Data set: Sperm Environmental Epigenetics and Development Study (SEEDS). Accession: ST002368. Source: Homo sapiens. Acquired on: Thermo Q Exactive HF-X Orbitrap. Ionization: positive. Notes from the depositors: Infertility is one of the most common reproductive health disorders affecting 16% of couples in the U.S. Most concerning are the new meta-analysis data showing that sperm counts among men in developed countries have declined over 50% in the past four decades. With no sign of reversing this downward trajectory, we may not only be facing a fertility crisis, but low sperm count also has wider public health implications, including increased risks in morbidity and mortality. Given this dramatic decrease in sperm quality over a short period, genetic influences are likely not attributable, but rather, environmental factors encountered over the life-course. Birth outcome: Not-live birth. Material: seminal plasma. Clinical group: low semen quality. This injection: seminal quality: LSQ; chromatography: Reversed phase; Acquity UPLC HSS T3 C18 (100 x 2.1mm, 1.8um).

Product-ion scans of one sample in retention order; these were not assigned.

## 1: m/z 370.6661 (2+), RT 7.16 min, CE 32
strong (>30%): 86.097 314.124 370.667
medium (5-30%): 170.550 225.576 234.580 235.075 248.578 249.075 257.582 291.121 305.121 310.081 314.626 627.241
weak (<5%): 101.071 226.067 227.046 291.622 305.613 362.156

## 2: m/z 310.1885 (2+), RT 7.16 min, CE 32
strong (>30%): 84.081 87.055 99.008 110.071 134.061 136.075 147.077 230.651 239.657 300.668 301.677 505.323
medium (5-30%): 93.070 130.050 156.077 212.155 222.138 231.145 240.156 248.662 253.656 262.662 271.665 272.619 291.664 292.674 301.167 441.307

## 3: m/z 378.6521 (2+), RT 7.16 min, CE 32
strong (>30%): 86.096 242.565 256.563
medium (5-30%): 84.044 84.081 101.071 110.072 132.102 214.053 219.048 225.048 239.047 243.064 247.558 257.064 299.109 313.107 326.059 334.628 338.054 354.050 355.648 366.049 370.141 378.648 384.065
weak (<5%): 178.538 494.106

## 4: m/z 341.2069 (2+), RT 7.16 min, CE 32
strong (>30%): 84.044 90.055 130.050 323.690 341.207 552.363
medium (5-30%): 84.081 156.077 233.160 242.163 254.681 256.164 268.678 277.682 287.678 300.684 301.184 324.191 332.205 332.697 334.231 352.246 400.286 417.305 435.318 548.373 553.363 592.351

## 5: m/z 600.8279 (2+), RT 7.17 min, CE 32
strong (>30%): 84.044 84.081 86.096 110.072 129.102 578.831
medium (5-30%): 101.071 102.055 112.112 120.081 130.050 136.076 147.077 185.165 186.125 201.123 234.109 241.155 269.149 447.170 509.129 510.133 512.589 527.135 579.331 647.332 696.013 696.340

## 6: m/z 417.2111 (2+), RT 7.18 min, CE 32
strong (>30%): 74.060 84.044 188.071 203.103 417.217 603.324
medium (5-30%): 70.065 86.096 102.055 110.072 115.088 140.072 162.905 168.065 185.092 204.105 205.098 213.086 231.098 241.081 269.126 286.148 302.796 394.342 467.334 474.283 604.320 732.364

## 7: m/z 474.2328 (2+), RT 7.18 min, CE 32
strong (>30%): 84.044 87.055 88.040 110.072 159.093 188.071 188.105 216.100 442.713 465.228 465.727 474.226 603.333 732.370
medium (5-30%): 70.065 74.060 84.081 86.096 129.067 129.103 130.066 143.082 171.077 205.098 394.258 456.217 468.576 536.254

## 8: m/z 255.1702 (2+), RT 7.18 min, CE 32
strong (>30%): 72.081 81.070 114.103 156.102 215.166 237.159 246.164
medium (5-30%): 69.070 70.065 86.096 99.080 112.112 157.017 168.126 181.117 188.122 215.669 223.064 224.172 225.042 227.063 228.154 237.662 240.937 241.038 245.071 290.213 349.256

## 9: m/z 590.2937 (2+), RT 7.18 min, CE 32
strong (>30%): 84.045 84.081 86.096 102.055 110.072 120.081 129.102 136.076 141.066 159.077 187.071 498.269 596.354 724.413 995.528
medium (5-30%): 101.071 124.039 145.061 195.085 226.120 582.294 638.320 673.802 687.851 706.407 707.384 823.479 880.504

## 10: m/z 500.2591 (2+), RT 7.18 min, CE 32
strong (>30%): 72.081 113.071 212.140 240.134 532.272 661.315 760.383
medium (5-30%): 70.065 88.039 114.055 141.066 152.070 183.113 195.113 201.123 213.124 229.118 239.150 241.130 251.139 279.131 416.179 433.209 470.224 643.313 662.324 761.389 869.438

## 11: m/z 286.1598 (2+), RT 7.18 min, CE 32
strong (>30%): 245.147 254.152 268.150 277.156 277.657
medium (5-30%): 110.071 141.075 156.077 164.077 245.649 254.654 268.214 268.651
weak (<5%): 69.070 81.071 212.107 239.592 259.146

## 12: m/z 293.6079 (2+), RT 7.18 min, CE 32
strong (>30%): 247.584 256.590 284.602
medium (5-30%): 136.931 154.942 172.952 207.602 216.607 228.979 238.578 248.087 257.092 275.598 285.101 293.606 358.234 376.249
weak (<5%): 193.556 198.598 210.967 248.901 276.098

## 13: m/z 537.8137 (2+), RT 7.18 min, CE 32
strong (>30%): 110.071 537.813
medium (5-30%): 84.045 86.096 155.093 249.098 266.125 520.298 528.808 529.310 809.503 937.564
weak (<5%): 84.081 129.102 418.298 520.798 810.507 938.552

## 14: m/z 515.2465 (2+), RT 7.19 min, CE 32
strong (>30%): 72.081 256.128 532.273 647.300 746.369
medium (5-30%): 84.045 84.081 86.097 87.055 88.040 110.072 152.070 157.061 185.056 187.108 201.124 212.141 239.103 239.152 240.137 251.139 284.124 416.173 433.200 463.218 533.278 648.302 747.372

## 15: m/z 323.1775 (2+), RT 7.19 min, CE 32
strong (>30%): 86.096 87.055 101.071 132.102 252.646 261.652 284.655
medium (5-30%): 84.044 84.080 99.007 110.071 145.060 156.077 208.883 218.870 235.127 243.640 244.138 253.147 254.168 262.151 275.649 277.172 285.157 305.162 314.688 467.288 531.311

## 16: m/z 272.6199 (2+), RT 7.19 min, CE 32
strong (>30%): 110.072 156.077 258.900 272.620
medium (5-30%): 85.029 202.912 203.884 218.868 220.884 230.909 240.616 240.892 241.148 257.905 263.616 264.148 281.626 371.154 389.167
weak (<5%): 65.335 99.009 216.891 250.153 256.620 282.128 302.789 370.391 390.169

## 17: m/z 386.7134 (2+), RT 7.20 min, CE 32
strong (>30%): 72.081 86.097 98.097 129.102 156.102 211.181 255.171 490.263
medium (5-30%): 84.081 112.112 130.050 142.085 147.077 186.124 234.108 239.177 257.163 283.165 308.174 344.194 362.200 419.225 491.266
weak (<5%): 74.060 110.096 171.113 212.183 256.173

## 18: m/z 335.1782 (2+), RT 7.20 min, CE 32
strong (>30%): 110.072 136.077 156.077 261.061 319.143
medium (5-30%): 81.071 84.044 90.100 105.071 119.087 141.137 169.002 219.011 252.292 279.093 299.199 301.127 310.687 326.174

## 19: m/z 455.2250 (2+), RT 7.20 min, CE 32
strong (>30%): 84.045 86.097 101.071 132.102 136.087 164.082 243.133 277.166
medium (5-30%): 110.071 129.066 197.129 240.100 242.149 249.171 260.161 294.649 316.645 325.650 334.180 354.168 391.207 460.232 477.255 478.244 495.262 588.282 606.306 734.360

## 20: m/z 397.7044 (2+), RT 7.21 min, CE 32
strong (>30%): 98.096 211.181 375.711 376.213 512.247
medium (5-30%): 56.403 63.060 68.590 70.065 84.045 84.938 86.097 110.072 112.113 129.102 139.870 212.185 236.093 239.176 279.143 379.267 384.188 441.214 467.225 513.247

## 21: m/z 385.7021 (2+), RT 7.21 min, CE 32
strong (>30%): 74.060 84.044 110.071 136.076 156.077 367.691 376.694
medium (5-30%): 56.050 129.103 192.103 237.122 295.166 297.186 315.195 333.206 358.686 362.697 368.194 377.199 385.701 420.188 442.272 460.282 488.280 490.264 506.286 651.330 669.347

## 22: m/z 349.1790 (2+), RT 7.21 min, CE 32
strong (>30%): 86.096 110.072 156.077 201.124 349.178
medium (5-30%): 114.103 141.103 156.102 173.093 183.114 201.087 202.125 229.119 269.162 290.212 331.185 340.204 469.246
weak (<5%): 56.674 84.081 128.941 230.119 488.184

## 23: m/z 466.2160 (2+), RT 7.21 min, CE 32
strong (>30%): 136.088 164.082 224.090 444.221 448.233
medium (5-30%): 72.081 84.045 84.080 86.096 95.060 110.071 114.102 116.551 129.102 210.075 230.116 234.148 277.166 336.143 387.678 388.176 402.225 420.234 430.222 444.724 498.189 611.276 724.365

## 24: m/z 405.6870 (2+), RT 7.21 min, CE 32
strong (>30%): 383.692
medium (5-30%): 84.045 84.081 85.065 110.072 129.103 152.071 166.087 211.607 258.138 267.143 295.651 304.650 305.153 310.651 352.172 360.178 361.182 374.681 375.184 384.193 388.221 422.209

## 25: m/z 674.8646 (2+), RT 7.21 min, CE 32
strong (>30%): 110.072 129.102
medium (5-30%): 93.044 101.071 102.054 120.081 130.050 136.076 147.077 156.077 171.114 201.124 223.149 275.171 367.211 395.205 552.274 665.351 794.028
weak (<5%): 111.075 209.096 227.066 665.837 666.358 684.362

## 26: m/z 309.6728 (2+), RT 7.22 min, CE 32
strong (>30%): 136.076 179.071 196.097 232.097
medium (5-30%): 60.045 110.072 115.040 119.048 120.082 130.050 137.060 138.103 147.078 156.078 160.057 160.557 168.571 208.884 214.086 218.868 250.109 260.092 292.116 293.125 300.165 300.670 301.173 513.300

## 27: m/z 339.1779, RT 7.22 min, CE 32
strong (>30%): 339.179
medium (5-30%): 321.168
weak (<5%): 84.080 125.105 220.882

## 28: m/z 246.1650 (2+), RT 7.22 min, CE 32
strong (>30%): 114.102 183.913 199.946 213.959 217.955 237.161
medium (5-30%): 65.762 70.066 71.521 72.081 81.070 85.028 99.081 120.082 168.926 177.689 185.928 186.135 188.126 201.924 203.939 215.164 228.154 231.969 237.662 275.030 290.210

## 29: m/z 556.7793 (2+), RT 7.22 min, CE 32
strong (>30%): 86.097 110.071
medium (5-30%): 83.060 84.045 84.081 101.071 102.055 120.081 129.102 136.076 201.124 251.151 538.353 547.778 548.279
weak (<5%): 87.055 93.045 99.055 141.103 166.061 209.097 234.124 694.363

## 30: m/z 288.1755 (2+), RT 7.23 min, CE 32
strong (>30%): 84.081 279.170 288.175
medium (5-30%): 67.054 81.070 85.065 85.084 129.102 201.121 237.141 258.148 270.656 279.671 314.210 332.223 366.204 411.234 428.253 429.238 447.253
weak (<5%): 109.064 130.086 209.093 256.169 258.650 270.163 324.190 383.237

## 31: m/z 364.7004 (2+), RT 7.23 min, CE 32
strong (>30%): 84.045 86.097 101.071 132.102 197.129
medium (5-30%): 98.096 108.081 112.113 122.096 129.066 141.066 169.134 210.088 221.127 226.119 235.120 242.152 243.133 243.638 254.150 313.186 315.668 323.172 341.182 346.239 358.207 451.229 469.246

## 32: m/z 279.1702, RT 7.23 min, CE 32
strong (>30%): 84.081 86.097 149.023 279.174
medium (5-30%): 81.070 120.081 166.087
weak (<5%): 155.084 167.085

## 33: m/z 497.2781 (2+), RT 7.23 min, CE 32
strong (>30%): 86.096 110.072 497.271
medium (5-30%): 70.065 72.081 84.045 84.081 88.039 101.071 102.055 120.081 129.102 130.050 136.075 143.118 147.076 171.113 185.164 201.123 432.739 475.319 479.304 488.267 585.672 586.001 823.437
weak (<5%): 556.625 580.330

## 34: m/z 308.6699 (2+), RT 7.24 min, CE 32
strong (>30%): 110.071 136.076 156.078 160.056 168.569
medium (5-30%): 54.676 70.065 77.789 81.069 84.044 107.049 160.557 180.104 190.873 208.886 218.869 249.097 262.893 267.111 290.661 297.187 299.665 408.264 426.274 436.267 597.463

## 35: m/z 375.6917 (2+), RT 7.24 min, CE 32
strong (>30%): 86.097 319.148 375.691
medium (5-30%): 56.050 84.044 87.055 98.096 101.071 110.072 112.112 113.072 132.102 141.067 169.133 197.129 310.144 310.635 319.648 367.180 396.145 441.171 442.768 524.209 554.252 611.276 619.284 637.295 638.282

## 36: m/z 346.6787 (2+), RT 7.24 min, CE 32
strong (>30%): 72.081 81.070 84.044 99.080 110.071 130.051 156.077 213.097 279.109 315.194 329.171 338.177 460.761 461.267
medium (5-30%): 80.145 84.080 100.930 233.109 236.164 254.865 297.185 334.197 334.530 346.683 404.222 460.286 576.331 610.426

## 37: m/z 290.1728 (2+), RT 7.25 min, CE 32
strong (>30%): 201.113 216.033 262.039 267.171
medium (5-30%): 81.070 84.081 110.072 141.466 185.484 218.870 233.147 256.149 265.160 273.628 280.676

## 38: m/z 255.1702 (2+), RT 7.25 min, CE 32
strong (>30%): 81.070 99.081 114.103 237.160 246.167 290.210
medium (5-30%): 55.054 72.081 83.085 84.960 91.054 93.070 111.080 129.091 168.125 188.123 215.164 216.510 223.064 224.170 225.043 227.019 228.153 237.661 241.038 278.213 337.259 349.260

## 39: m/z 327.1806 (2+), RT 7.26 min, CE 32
strong (>30%): 136.076 426.276
medium (5-30%): 119.049 137.079 286.168 309.170 318.176 318.678 427.276 454.270 455.277
weak (<5%): 81.070 91.054 408.264

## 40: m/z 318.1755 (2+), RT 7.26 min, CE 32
strong (>30%): 136.076 426.275
medium (5-30%): 91.054 110.071 119.049 137.080 156.077 204.636 309.169 315.197 318.176 408.266 427.278 454.270
weak (<5%): 286.169 455.273

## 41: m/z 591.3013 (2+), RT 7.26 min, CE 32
strong (>30%): 84.045 86.097 110.071 120.081 129.103 141.066 159.076 187.071 498.269 591.308 596.357 724.413 995.534
medium (5-30%): 84.081 101.071 102.055 124.040 272.122 430.198 458.192 498.769 582.299 706.395 707.389 725.412 823.474 880.505 996.524

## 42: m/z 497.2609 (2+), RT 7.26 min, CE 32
strong (>30%): 497.262
medium (5-30%): 70.065 72.081 84.045 84.081 86.097 102.055 110.071 129.102 130.050 143.118 201.124 359.212 368.217 423.735 432.739 433.239 488.259 533.322
weak (<5%): 74.060 101.071 120.081 136.076 147.077 185.165 424.231 488.760 515.316

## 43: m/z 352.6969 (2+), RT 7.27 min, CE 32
strong (>30%): 316.227 334.239
medium (5-30%): 72.081 88.040 110.072 112.112 134.046 148.112 177.128 302.681 325.683 326.192 334.686 335.238 343.698 344.197 352.702 408.266 426.275 454.270 525.347
weak (<5%): 70.029 205.125 289.690 298.696 306.245 311.691 317.217

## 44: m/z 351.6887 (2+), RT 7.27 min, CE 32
strong (>30%): 334.238
medium (5-30%): 72.081 86.097 88.039 108.081 110.072 112.112 134.046 148.112 218.870 221.137 316.227 333.226 333.674 334.324 342.685 424.259
weak (<5%): 69.070 88.056 177.128 201.127 205.120 222.145 315.207 434.259 452.268

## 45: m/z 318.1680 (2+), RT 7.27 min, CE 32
strong (>30%): 136.076 426.275
medium (5-30%): 91.054 110.071 119.049 137.079 156.077 308.664 309.168 315.196 408.263 427.277 435.247 454.269
weak (<5%): 297.185

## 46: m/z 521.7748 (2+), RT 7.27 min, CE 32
strong (>30%): 84.044 84.081 86.097 102.055 110.071 120.081 129.103 201.124
medium (5-30%): 88.040 93.070 101.071 129.068 130.050 136.076 156.078 185.092 240.134 241.082 243.136 261.157 360.222 459.301 515.290 515.629 517.780 613.820 614.330 661.363

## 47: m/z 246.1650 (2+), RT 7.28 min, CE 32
strong (>30%): 183.912 199.944 213.959 217.953
medium (5-30%): 70.065 85.029 165.901 168.925 183.947 185.929 201.922 203.939 215.168 231.970 237.160
weak (<5%): 59.621 62.787

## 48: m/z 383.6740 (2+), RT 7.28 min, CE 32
strong (>30%): 72.081 84.044 110.072 156.078 284.134 327.135 338.667 378.147
medium (5-30%): 84.081 90.741 211.113 304.621

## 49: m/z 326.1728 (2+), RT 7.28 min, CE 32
strong (>30%): 136.076 308.163 317.168
medium (5-30%): 91.054 119.049 137.079 165.055 182.081 252.118 267.120 308.664 317.670 406.249 424.258 434.244 435.246 452.255
weak (<5%): 110.071

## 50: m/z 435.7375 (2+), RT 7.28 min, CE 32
strong (>30%): 72.081 212.140 240.134 403.229 532.273 631.343
medium (5-30%): 70.065 88.039 113.071 114.055 115.088 141.066 152.071 183.112 195.113 201.124 229.119 239.151 251.140 274.187 279.133 287.135 304.161 405.703 406.210 514.265 632.341 740.392

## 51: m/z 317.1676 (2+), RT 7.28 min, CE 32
strong (>30%): 136.076 308.163
medium (5-30%): 91.054 110.072 119.049 137.080 165.055 182.081 252.117 308.665 317.166 406.247 424.259 434.245 452.254
weak (<5%): 435.246
